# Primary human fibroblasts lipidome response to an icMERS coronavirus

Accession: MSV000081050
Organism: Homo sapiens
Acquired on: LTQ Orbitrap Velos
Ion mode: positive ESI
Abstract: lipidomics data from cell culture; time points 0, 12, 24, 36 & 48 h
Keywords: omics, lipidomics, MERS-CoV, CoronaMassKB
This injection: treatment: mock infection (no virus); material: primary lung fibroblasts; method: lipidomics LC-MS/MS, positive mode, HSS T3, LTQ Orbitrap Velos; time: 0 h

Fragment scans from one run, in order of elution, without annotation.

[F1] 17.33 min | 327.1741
70.062 8
151.100 7
169.060 100
205.175 12
207.060 70
209.071 4
214.113 15
225.100 10
249.188 6
251.002 19
267.129 8
309.205 25

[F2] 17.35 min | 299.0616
198.999 11
221.195 6
233.268 6
239.190 16
243.155 8
253.217 16
257.200 7
263.303 27
264.286 12
271.256 21
280.237 8
281.271 100
282.335 30
283.050 22

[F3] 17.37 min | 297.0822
119.077 9
151.098 10
167.126 9
175.156 7
179.181 11
181.187 10
193.152 34
219.135 75
227.195 7
233.296 9
251.297 14
261.201 39
279.240 100
281.080 25

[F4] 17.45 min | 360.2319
175.147 11
177.212 9
201.162 22
269.100 10
275.118 16
279.286 10
290.248 13
297.087 11
304.377 20
307.346 8
315.349 60
318.741 12
326.388 8
342.310 100

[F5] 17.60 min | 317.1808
106.130 4
116.986 84
118.012 100
119.009 28
149.093 4
193.038 12
194.066 20
195.165 22
233.179 5
239.175 5
261.177 7
271.253 7
289.173 6
299.228 42

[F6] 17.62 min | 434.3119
170.107 14
252.155 23
311.189 15
321.072 19
322.821 54
324.001 18
349.089 24
371.433 14
374.121 40
376.377 34
389.413 28
391.368 15
416.307 100
417.252 56

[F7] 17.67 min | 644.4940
109.006 3
117.090 9
133.086 100
177.112 25
221.139 4
252.285 3
257.249 5
260.925 3
267.909 3
475.394 3
493.381 3
599.910 4
618.996 3
639.234 3

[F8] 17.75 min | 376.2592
236.184 9
247.212 14
292.151 17
293.181 92
294.311 9
302.259 22
316.266 11
317.263 16
344.174 13
348.377 11
358.388 100
359.244 57
360.102 9
367.651 13

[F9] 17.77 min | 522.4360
145.041 14
217.152 4
289.204 26
361.356 9
433.354 8
503.918 5
504.883 22
505.526 100

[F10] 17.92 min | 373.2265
128.954 64
137.097 18
144.936 18
149.059 34
246.960 45
271.138 20
287.008 54
296.896 19
317.225 22
355.224 21
356.255 53
357.067 100

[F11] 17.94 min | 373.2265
215.026 6
219.063 6
261.135 7
313.284 9
316.260 5
317.310 20
327.247 9
337.300 6
345.256 9
355.335 80
356.342 42
357.184 100
364.122 8
365.332 5

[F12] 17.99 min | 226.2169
100.130 25
126.107 11
128.976 12
138.137 19
141.170 27
150.169 13
159.182 23
166.073 75
167.045 75
168.071 19
184.154 9
191.208 9
208.220 100
209.255 67

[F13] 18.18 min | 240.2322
100.037 100
123.120 28
135.147 13
154.135 19
155.078 12
164.114 10
169.220 10
180.206 44
181.211 45
184.199 16
194.249 13
195.139 60
204.243 21
223.212 55

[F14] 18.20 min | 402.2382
200.141 7
275.290 9
283.302 43
317.077 21
318.212 100
330.364 11
340.785 10
342.239 19
344.388 25
345.193 7
346.221 7
383.772 9
385.457 58
393.728 16

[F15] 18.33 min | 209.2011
109.102 6
120.908 5
123.154 7
135.083 6
139.091 3
149.082 5
151.058 4
153.085 11
163.091 11
177.166 6
181.220 6
182.178 16
191.112 100
191.834 18

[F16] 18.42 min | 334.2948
83.119 9
95.017 8
113.002 53
130.972 100
149.126 10
161.157 7
193.215 11
211.238 9
212.189 11
233.239 8
249.910 6
278.192 13
316.351 29
325.774 9

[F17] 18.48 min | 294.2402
166.189 10
182.094 33
207.129 24
208.173 7
209.246 9
221.143 15
223.176 11
225.083 12
234.246 17
235.261 13
238.287 8
258.312 10
276.233 100
277.220 56

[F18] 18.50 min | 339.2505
113.035 14
127.030 22
183.148 6
217.173 6
235.225 11
251.272 7
265.221 6
269.234 11
279.193 8
281.210 10
283.158 11
303.324 7
321.244 100
322.244 6

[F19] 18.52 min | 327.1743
105.023 26
117.096 21
183.169 40
197.186 12
205.226 17
207.183 15
209.139 53
221.195 34
223.147 40
233.180 41
249.141 100
250.996 64
267.134 13
271.150 13

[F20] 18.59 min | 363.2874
189.213 4
195.228 8
205.214 4
229.195 5
235.236 5
247.264 8
293.363 4
305.295 7
307.144 100
308.061 6
321.236 4
327.312 6
345.308 52
346.204 6

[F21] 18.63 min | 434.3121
211.026 14
296.314 14
321.171 16
322.270 19
322.955 69
371.305 25
376.380 43
379.019 12
389.374 40
399.672 18
416.392 100
417.394 47
425.283 11
426.043 21

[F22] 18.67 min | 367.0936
138.142 11
139.941 28
149.095 8
195.090 7
241.197 29
245.154 12
307.345 13
309.087 87
311.228 11
325.316 8
331.376 15
340.195 33
348.279 8
349.359 100

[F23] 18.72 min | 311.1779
95.036 17
109.074 24
123.005 18
134.980 39
137.121 24
143.104 17
151.158 46
165.142 36
169.160 22
191.131 20
205.175 21
233.158 91
275.270 61
293.218 100

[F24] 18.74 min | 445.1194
218.153 4
323.174 3
325.288 3
341.107 6
360.081 3
426.668 5
427.356 19
429.106 100

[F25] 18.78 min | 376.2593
246.164 9
275.296 9
293.317 39
294.287 14
302.340 12
304.381 9
313.248 10
317.323 13
331.292 21
332.353 7
341.120 12
358.308 100
359.376 44
360.335 8

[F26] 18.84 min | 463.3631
305.321 7
351.302 7
365.405 13
376.326 26
389.357 18
403.338 31
405.356 37
407.156 25
417.468 8
418.479 43
419.253 8
428.474 9
445.496 79
446.275 100

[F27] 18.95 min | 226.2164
86.119 62
137.086 8
141.150 21
154.171 23
156.116 10
166.004 18
167.088 48
169.143 10
180.160 22
191.176 11
192.153 7
193.106 12
208.214 100
209.245 27

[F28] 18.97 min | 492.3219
369.257 3
380.463 6
429.407 6
436.326 10
447.330 11
448.397 4
456.342 3
474.416 31
475.386 100
484.087 7

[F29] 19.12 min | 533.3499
291.288 16
394.682 18
413.006 30
421.760 22
473.423 19
475.324 53
477.411 15
489.301 23
490.178 16
491.724 14
501.334 35
515.517 100
516.429 34
525.524 82

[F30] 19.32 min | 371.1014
189.119 4
259.312 8
283.131 4
315.302 5
325.292 12
354.427 7
355.128 100
